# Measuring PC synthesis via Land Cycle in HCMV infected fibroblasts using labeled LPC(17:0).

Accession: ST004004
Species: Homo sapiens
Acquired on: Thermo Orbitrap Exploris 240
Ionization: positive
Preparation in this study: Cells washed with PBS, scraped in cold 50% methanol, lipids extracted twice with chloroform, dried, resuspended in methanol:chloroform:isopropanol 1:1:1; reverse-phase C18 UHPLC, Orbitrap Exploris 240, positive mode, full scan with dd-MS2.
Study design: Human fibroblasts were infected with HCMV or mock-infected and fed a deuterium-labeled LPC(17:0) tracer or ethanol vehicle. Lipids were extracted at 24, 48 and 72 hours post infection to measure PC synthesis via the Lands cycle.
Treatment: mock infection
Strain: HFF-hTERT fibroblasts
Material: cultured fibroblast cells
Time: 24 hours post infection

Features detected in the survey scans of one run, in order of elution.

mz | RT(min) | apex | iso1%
363.1566 | 1.69 | 5.5e4 | -
329.1933 | 1.69 | 5.2e4 | -
315.1777 | 1.70 | 1.3e5 | -
800.4124 | 1.70 | 6.0e4 | -
812.5277 | 1.70 | 5.7e4 | -
266.1726 | 1.71 | 3.5e5 | -
356.2795 | 1.71 | 2.2e5 | -
390.2544 | 1.71 | 5.5e4 | -
345.1882 | 1.71 | 5.1e4 | -
596.2000 | 1.73 | 5.9e5 | 40
233.0784 | 1.73 | 1.1e5 | -
226.1801 | 1.73 | 1.0e5 | -
235.0940 | 1.73 | 8.3e4 | -
359.2044 | 1.73 | 6.7e4 | -
217.1070 | 1.73 | 6.1e4 | -
431.0947 | 1.74 | 9.5e4 | -
223.0941 | 1.74 | 6.9e4 | -
800.5018 | 1.74 | 6.7e4 | -
367.2690 | 1.76 | 4.9e5 | -
389.2510 | 1.76 | 1.9e5 | -
332.2124 | 1.76 | 7.9e4 | -
483.2716 | 1.76 | 7.8e4 | -
386.2902 | 1.76 | 7.8e4 | -
353.1164 | 1.76 | 6.4e4 | -
346.9735 | 1.76 | 5.6e4 | -
227.1254 | 1.76 | 5.5e4 | -
384.2956 | 1.77 | 3.5e5 | -
447.2927 | 1.77 | 2.8e5 | 28
225.1097 | 1.77 | 1.3e5 | -
282.2038 | 1.77 | 1.2e5 | -
486.3636 | 1.77 | 1.2e5 | -
229.1410 | 1.77 | 6.6e4 | -
250.1777 | 1.78 | 1.6e5 | -
269.1358 | 1.78 | 6.2e4 | -
255.1206 | 1.78 | 5.4e4 | -
568.6684 | 1.80 | 4.9e4 | -
598.2066 | 1.81 | 5.5e4 | -
425.3109 | 1.82 | 5.8e5 | 26
368.2723 | 1.82 | 9.5e4 | -
381.1672 | 1.82 | 8.0e4 | -
237.1097 | 1.82 | 6.7e4 | -
428.3217 | 1.82 | 5.9e4 | -
279.1564 | 1.82 | 5.8e4 | -
281.1358 | 1.82 | 5.8e4 | -
505.3346 | 1.84 | 2.3e5 | -
261.1096 | 1.84 | 1.6e5 | -
544.4054 | 1.84 | 1.1e5 | 36
435.2352 | 1.84 | 1.0e5 | -
239.1254 | 1.84 | 6.9e4 | -
310.2304 | 1.84 | 6.7e4 | -
277.1796 | 1.84 | 6.6e4 | -
265.1409 | 1.84 | 6.6e4 | -
251.1639 | 1.84 | 5.7e4 | -
281.1745 | 1.84 | 5.3e4 | -
251.1253 | 1.85 | 9.1e4 | -
385.2990 | 1.85 | 8.0e4 | -
223.1304 | 1.85 | 6.9e4 | -
277.1407 | 1.85 | 6.3e4 | -
451.2302 | 1.85 | 5.9e4 | -
307.1880 | 1.85 | 5.1e4 | -
245.0784 | 1.85 | 5.0e4 | -
243.0758 | 1.85 | 4.9e4 | -
319.1514 | 1.88 | 8.2e4 | -
361.1984 | 1.88 | 5.2e4 | -
440.2120 | 1.89 | 1.9e5 | 30
444.3435 | 1.89 | 7.9e4 | -
345.2035 | 1.89 | 7.7e4 | -
237.1461 | 1.89 | 7.1e4 | -
317.1358 | 1.89 | 5.6e4 | -
327.1413 | 1.91 | 3.1e5 | 23
441.2247 | 1.91 | 1.9e5 | 30
251.2005 | 1.91 | 4.9e4 | -
317.1721 | 1.92 | 1.8e5 | -
274.2740 | 1.92 | 1.7e5 | -
299.1615 | 1.92 | 8.7e4 | -
206.1306 | 1.92 | 6.5e4 | -
823.3137 | 1.92 | 5.1e4 | -
311.1853 | 1.93 | 2.4e5 | 19
277.1798 | 1.93 | 1.6e5 | -
221.1172 | 1.93 | 1.3e5 | -
333.1671 | 1.93 | 1.3e5 | -
489.2247 | 1.93 | 1.0e5 | 31
265.1797 | 1.93 | 9.5e4 | -
755.6676 | 1.93 | 8.3e4 | -
263.1635 | 1.93 | 5.7e4 | -
1293.1986 | 1.93 | 5.6e4 | -
209.1536 | 1.93 | 4.8e4 | -
209.1172 | 1.95 | 1.7e5 | -
764.6168 | 1.95 | 1.2e5 | -
484.2692 | 1.95 | 1.2e5 | 48
281.1019 | 1.95 | 8.0e4 | -
745.7571 | 1.95 | 7.9e4 | -
605.3272 | 1.95 | 7.5e4 | -
255.1590 | 1.95 | 7.3e4 | -
342.1910 | 1.95 | 6.9e4 | -
752.7094 | 1.95 | 6.9e4 | -
753.6700 | 1.95 | 6.1e4 | -
295.1903 | 1.95 | 6.0e4 | -
749.7507 | 1.95 | 5.8e4 | -
747.7539 | 1.95 | 5.5e4 | -
251.1639 | 1.95 | 5.0e4 | -
1068.2154 | 1.95 | 5.0e4 | -
237.1119 | 1.95 | 4.8e4 | -
716.4691 | 1.96 | 7.1e4 | -
486.6323 | 1.96 | 6.6e4 | -
602.5494 | 1.96 | 5.9e4 | -
484.6352 | 1.96 | 5.7e4 | -
540.5968 | 1.96 | 5.5e4 | -
1066.2184 | 1.96 | 5.0e4 | -
761.6589 | 1.96 | 4.9e4 | -
223.1692 | 1.96 | 4.9e4 | -
502.3855 | 1.97 | 1.8e5 | -
277.1434 | 1.97 | 6.7e4 | -
544.5910 | 1.97 | 6.4e4 | -
662.5050 | 1.97 | 5.7e4 | -
419.2404 | 1.99 | 5.7e5 | 26
285.1332 | 1.99 | 2.3e5 | -
439.2850 | 1.99 | 1.9e5 | -
259.1692 | 1.99 | 1.0e5 | -
424.6796 | 1.99 | 6.8e4 | -
718.4662 | 1.99 | 6.7e4 | -
600.5523 | 1.99 | 6.6e4 | -
598.5552 | 1.99 | 6.5e4 | -
542.5939 | 1.99 | 6.3e4 | -
656.5139 | 1.99 | 6.2e4 | -
778.4217 | 1.99 | 5.4e4 | -
720.4633 | 1.99 | 5.1e4 | -
435.2143 | 1.99 | 4.9e4 | -
484.2882 | 2.00 | 1.3e5 | 24
397.2585 | 2.00 | 1.1e5 | 28
658.5108 | 2.00 | 7.6e4 | -
660.5079 | 2.00 | 7.1e4 | -
341.1958 | 2.02 | 3.2e5 | 22
541.3945 | 2.02 | 2.4e5 | 40
323.1853 | 2.02 | 1.8e5 | 24
414.2849 | 2.02 | 1.7e5 | -
818.3583 | 2.02 | 1.6e5 | 40
267.1953 | 2.02 | 6.4e4 | -
426.6767 | 2.02 | 5.4e4 | -
700.2518 | 2.02 | 5.0e4 | -
445.2368 | 2.03 | 1.6e5 | 29
281.1747 | 2.03 | 5.8e4 | -
218.1539 | 2.03 | 5.5e4 | -
251.1642 | 2.03 | 5.3e4 | -
483.3526 | 2.04 | 2.6e5 | 28
602.4471 | 2.04 | 1.2e5 | -
209.0597 | 2.04 | 8.1e4 | -
483.2919 | 2.04 | 5.1e4 | -
267.1953 | 2.06 | 6.8e4 | -
285.2059 | 2.06 | 5.3e4 | -
304.2998 | 2.07 | 6.8e4 | -
265.1798 | 2.07 | 6.6e4 | -
308.7623 | 2.08 | 5.9e4 | -
368.7180 | 2.10 | 6.3e4 | -
249.1849 | 2.10 | 6.2e4 | -
305.2110 | 2.10 | 5.4e4 | -
498.3636 | 2.10 | 4.9e4 | -
660.4891 | 2.14 | 9.3e4 | -
267.1954 | 2.14 | 5.8e4 | -
617.4662 | 2.15 | 5.5e5 | 21
599.4364 | 2.15 | 9.5e4 | 38
273.0909 | 2.15 | 7.2e4 | -
366.7210 | 2.15 | 5.8e4 | -
209.1900 | 2.18 | 3.9e5 | 18
208.2059 | 2.18 | 4.8e4 | -
249.1825 | 2.22 | 1.7e5 | -
277.1433 | 2.26 | 5.3e4 | -
209.1171 | 2.29 | 8.8e4 | -
285.0943 | 2.29 | 5.5e4 | -
718.5307 | 2.30 | 6.8e4 | 39
307.2478 | 2.33 | 1.1e5 | -
556.2752 | 2.34 | 6.5e4 | -
322.1801 | 2.36 | 8.1e4 | -
409.2374 | 2.36 | 6.5e4 | -
368.2413 | 2.39 | 1.8e5 | 13
594.1605 | 2.39 | 6.9e4 | -
431.2193 | 2.41 | 6.5e4 | -
209.1171 | 2.47 | 7.5e4 | -
299.1616 | 2.55 | 6.1e4 | -
732.5465 | 2.56 | 4.4e5 | -
484.2542 | 2.58 | 2.6e5 | 26
277.1797 | 2.58 | 1.0e5 | 25
734.5528 | 2.58 | 5.3e4 | -
733.5499 | 2.62 | 1.9e5 | -
289.2161 | 2.65 | 5.4e4 | 21
357.1470 | 2.73 | 5.4e4 | 22
277.1797 | 2.76 | 1.1e5 | -
517.2468 | 2.76 | 8.5e4 | -
209.1900 | 2.77 | 1.8e5 | -
390.1701 | 2.80 | 6.2e4 | -
790.5880 | 2.81 | 2.1e5 | 47
237.1849 | 2.87 | 7.4e4 | -
200.2009 | 2.95 | 3.1e5 | 19
332.3311 | 3.00 | 7.4e4 | 31
345.1849 | 3.06 | 1.6e5 | -
516.2435 | 3.10 | 2.1e5 | -
708.4889 | 3.10 | 1.1e5 | 37
752.5148 | 3.10 | 7.7e4 | 40
301.1409 | 3.11 | 6.7e4 | 25
346.1882 | 3.13 | 4.9e4 | -
664.4630 | 3.17 | 1.1e5 | 40
848.6294 | 3.21 | 8.4e4 | -
399.2507 | 3.22 | 2.7e5 | 19
200.2009 | 3.22 | 2.6e5 | -
620.4367 | 3.24 | 1.2e5 | 33
576.4106 | 3.25 | 1.1e5 | -
532.3845 | 3.29 | 7.4e4 | 38
371.1627 | 3.29 | 6.8e4 | -
849.6329 | 3.32 | 5.1e4 | -
488.3582 | 3.36 | 4.9e4 | -
273.0909 | 3.51 | 9.2e4 | 20
400.3058 | 3.51 | 6.7e4 | -
425.2146 | 3.95 | 1.6e5 | -
494.3241 | 4.02 | 1.2e5 | 30
504.3531 | 4.02 | 5.4e4 | 29
329.2111 | 4.04 | 1.6e5 | -
329.1594 | 4.07 | 5.6e4 | -
302.3053 | 4.07 | 5.0e4 | -
403.2327 | 4.10 | 1.4e5 | -
522.3189 | 4.13 | 8.3e4 | 34
545.3430 | 4.18 | 6.8e4 | -
634.4522 | 4.18 | 5.6e4 | -
402.3578 | 4.20 | 1.1e5 | 33
526.2927 | 4.21 | 3.2e5 | 36
361.2737 | 4.21 | 1.2e5 | -
385.1784 | 4.21 | 6.6e4 | -
524.2747 | 4.22 | 3.1e5 | -
570.2566 | 4.22 | 8.0e4 | 33
549.2780 | 4.22 | 5.5e4 | -
544.3397 | 4.24 | 2.3e5 | -
546.2567 | 4.24 | 1.6e5 | 31
502.2928 | 4.26 | 5.5e5 | 29
548.2747 | 4.26 | 1.7e5 | -
209.1171 | 4.28 | 1.4e5 | -
385.2737 | 4.28 | 1.3e5 | -
732.5462 | 4.28 | 5.9e4 | -
644.4940 | 4.29 | 1.2e5 | 51
688.5200 | 4.29 | 9.5e4 | 46
372.1594 | 4.29 | 8.2e4 | -
568.3395 | 4.29 | 6.6e4 | 43
525.2780 | 4.31 | 9.1e4 | -
520.3398 | 4.33 | 5.3e4 | -
600.4679 | 4.35 | 1.6e5 | 36
596.3345 | 4.35 | 8.3e4 | 58
412.3421 | 4.35 | 5.8e4 | -
572.3345 | 4.36 | 3.0e5 | -
508.3397 | 4.36 | 1.8e5 | -
554.2875 | 4.37 | 2.3e5 | -
576.2694 | 4.37 | 1.2e5 | 28
311.1794 | 4.37 | 1.0e5 | -
389.2687 | 4.37 | 8.4e4 | 30
360.3624 | 4.37 | 7.8e4 | -
598.2514 | 4.37 | 7.4e4 | -
557.4451 | 4.37 | 5.6e4 | -
733.5496 | 4.37 | 4.8e4 | -
530.2876 | 4.39 | 4.1e5 | 29
315.1743 | 4.39 | 3.8e5 | 26
570.3552 | 4.39 | 4.9e4 | -
528.3083 | 4.40 | 1.8e5 | -
273.0909 | 4.40 | 1.7e5 | -
228.2321 | 4.41 | 2.5e5 | 19
552.2696 | 4.41 | 2.0e5 | -
556.4416 | 4.41 | 1.9e5 | -
209.1171 | 4.41 | 1.8e5 | -
512.4155 | 4.41 | 1.6e5 | 32
574.2514 | 4.41 | 1.4e5 | 37
573.3379 | 4.41 | 1.1e5 | -
400.3421 | 4.43 | 1.7e5 | 28
468.3894 | 4.44 | 1.1e5 | -
555.2909 | 4.44 | 7.5e4 | -
580.3607 | 4.44 | 7.5e4 | 33
509.3431 | 4.46 | 6.1e4 | -
553.2729 | 4.46 | 5.9e4 | -
550.2903 | 4.47 | 1.0e5 | 33
690.4570 | 4.47 | 7.2e4 | -
387.2894 | 4.48 | 7.4e4 | -
529.3118 | 4.48 | 5.0e4 | -
896.4623 | 4.50 | 1.5e5 | 42
325.2348 | 4.50 | 1.3e5 | -
346.3315 | 4.50 | 9.0e4 | -
536.3346 | 4.50 | 6.9e4 | -
288.9219 | 4.51 | 8.5e4 | -
454.2928 | 4.51 | 5.8e4 | -
424.3632 | 4.52 | 7.1e4 | -
518.3216 | 4.54 | 8.5e4 | 39
336.3260 | 4.54 | 8.4e4 | -
285.2423 | 4.55 | 1.1e5 | -
251.0467 | 4.55 | 8.0e4 | -
556.3031 | 4.58 | 1.3e5 | -
702.5355 | 4.58 | 5.1e4 | -
504.3082 | 4.59 | 2.8e5 | -
648.4231 | 4.59 | 1.9e5 | 39
426.3577 | 4.59 | 1.5e5 | 39
339.2893 | 4.59 | 1.2e5 | -
377.3261 | 4.59 | 8.6e4 | -
598.3502 | 4.59 | 7.0e4 | -
578.2850 | 4.59 | 5.4e4 | -
524.3345 | 4.61 | 2.8e5 | 39
546.3552 | 4.61 | 2.5e5 | 31
594.3762 | 4.61 | 9.8e4 | 38
606.3762 | 4.61 | 6.8e4 | 45
363.2893 | 4.61 | 6.8e4 | 38
226.0446 | 4.61 | 6.5e4 | -
600.2670 | 4.61 | 5.3e4 | -
213.0369 | 4.62 | 3.3e5 | 17
608.3920 | 4.62 | 2.3e5 | 43
291.0813 | 4.62 | 7.5e4 | -
253.0681 | 4.62 | 6.8e4 | -
501.3710 | 4.63 | 1.1e5 | 34
225.0368 | 4.63 | 1.1e5 | -
524.3616 | 4.63 | 6.5e4 | -
480.3083 | 4.65 | 3.2e5 | 30
527.3867 | 4.65 | 1.4e5 | 37
583.3239 | 4.65 | 1.1e5 | -
614.4834 | 4.65 | 9.0e4 | 45
223.0636 | 4.65 | 5.9e4 | -
864.5241 | 4.65 | 5.3e4 | -
358.3679 | 4.66 | 2.6e5 | 19
438.3788 | 4.66 | 1.2e5 | -
482.4050 | 4.66 | 8.6e4 | -
394.3527 | 4.66 | 7.9e4 | -
607.4574 | 4.66 | 7.0e4 | -
505.3116 | 4.66 | 6.8e4 | -
624.3200 | 4.66 | 5.6e4 | -
319.2841 | 4.66 | 5.3e4 | -
574.3501 | 4.68 | 1.4e5 | -
532.3032 | 4.68 | 1.1e5 | 41
303.2317 | 4.68 | 1.1e5 | -
658.5096 | 4.68 | 7.8e4 | -
239.0525 | 4.68 | 5.1e4 | -
242.2478 | 4.68 | 4.9e4 | -
271.1061 | 4.69 | 7.2e4 | -
341.3049 | 4.69 | 5.4e4 | -
352.3210 | 4.70 | 9.3e4 | -
530.3240 | 4.70 | 9.2e4 | -
232.0757 | 4.70 | 8.0e4 | -
623.3163 | 4.70 | 7.4e4 | -
250.0862 | 4.72 | 1.2e5 | 30
576.2672 | 4.72 | 6.0e4 | -
620.3917 | 4.73 | 1.4e5 | 38
355.0698 | 4.73 | 7.2e4 | -
550.3502 | 4.74 | 4.2e5 | 33
570.4573 | 4.74 | 9.5e4 | -
258.2700 | 4.74 | 7.4e4 | -
575.3533 | 4.74 | 5.2e4 | -
634.4074 | 4.76 | 2.1e5 | -
508.3033 | 4.76 | 1.7e5 | -
285.2212 | 4.76 | 1.2e5 | -
367.2843 | 4.76 | 1.0e5 | -
674.4386 | 4.76 | 5.8e4 | -
552.2672 | 4.77 | 8.4e4 | -
530.2854 | 4.78 | 1.2e5 | 25
552.3060 | 4.78 | 6.8e4 | -
369.3839 | 4.78 | 6.0e4 | -
526.4311 | 4.80 | 1.0e5 | -
311.2580 | 4.80 | 9.6e4 | -
635.4110 | 4.80 | 5.7e4 | -
636.4785 | 4.80 | 5.4e4 | -
848.6290 | 4.80 | 5.2e4 | -
636.4231 | 4.81 | 1.7e5 | 44
355.2817 | 4.81 | 8.4e4 | -
804.6028 | 4.81 | 5.3e4 | -
454.3737 | 4.83 | 7.5e4 | -
720.4100 | 4.83 | 4.9e4 | -
663.4421 | 4.84 | 1.1e5 | -
760.5769 | 4.84 | 1.1e5 | 42
258.2700 | 4.84 | 1.1e5 | -
279.2318 | 4.84 | 7.1e4 | -
339.2505 | 4.84 | 6.5e4 | -
468.3083 | 4.85 | 3.9e5 | 23
613.4230 | 4.85 | 1.1e5 | 35
538.3501 | 4.85 | 1.0e5 | -
548.3708 | 4.85 | 8.1e4 | -
553.3424 | 4.85 | 7.1e4 | -
623.4108 | 4.85 | 6.9e4 | -
444.4045 | 4.85 | 6.4e4 | -
702.3992 | 4.85 | 6.0e4 | -
767.4119 | 4.85 | 5.9e4 | -
299.2580 | 4.85 | 5.3e4 | -
528.4104 | 4.87 | 1.0e5 | -
666.4337 | 4.87 | 7.6e4 | 57
536.3622 | 4.87 | 7.4e4 | -
498.3999 | 4.87 | 7.3e4 | -
678.4334 | 4.87 | 7.0e4 | -
638.4022 | 4.87 | 6.3e4 | -
420.2187 | 4.87 | 5.9e4 | -
506.3240 | 4.87 | 5.0e4 | -
490.2902 | 4.88 | 3.1e5 | 23
698.4594 | 4.88 | 1.1e5 | 61
438.2977 | 4.88 | 1.0e5 | -
280.2633 | 4.88 | 9.4e4 | -
621.3207 | 4.88 | 7.3e4 | -
661.4913 | 4.88 | 7.0e4 | -
327.2893 | 4.88 | 6.7e4 | -
762.4565 | 4.88 | 6.2e4 | -
473.3399 | 4.88 | 5.8e4 | -
278.2113 | 4.88 | 5.4e4 | -
420.3318 | 4.88 | 5.0e4 | -
662.4386 | 4.89 | 2.8e5 | -
497.3758 | 4.89 | 1.7e5 | 32
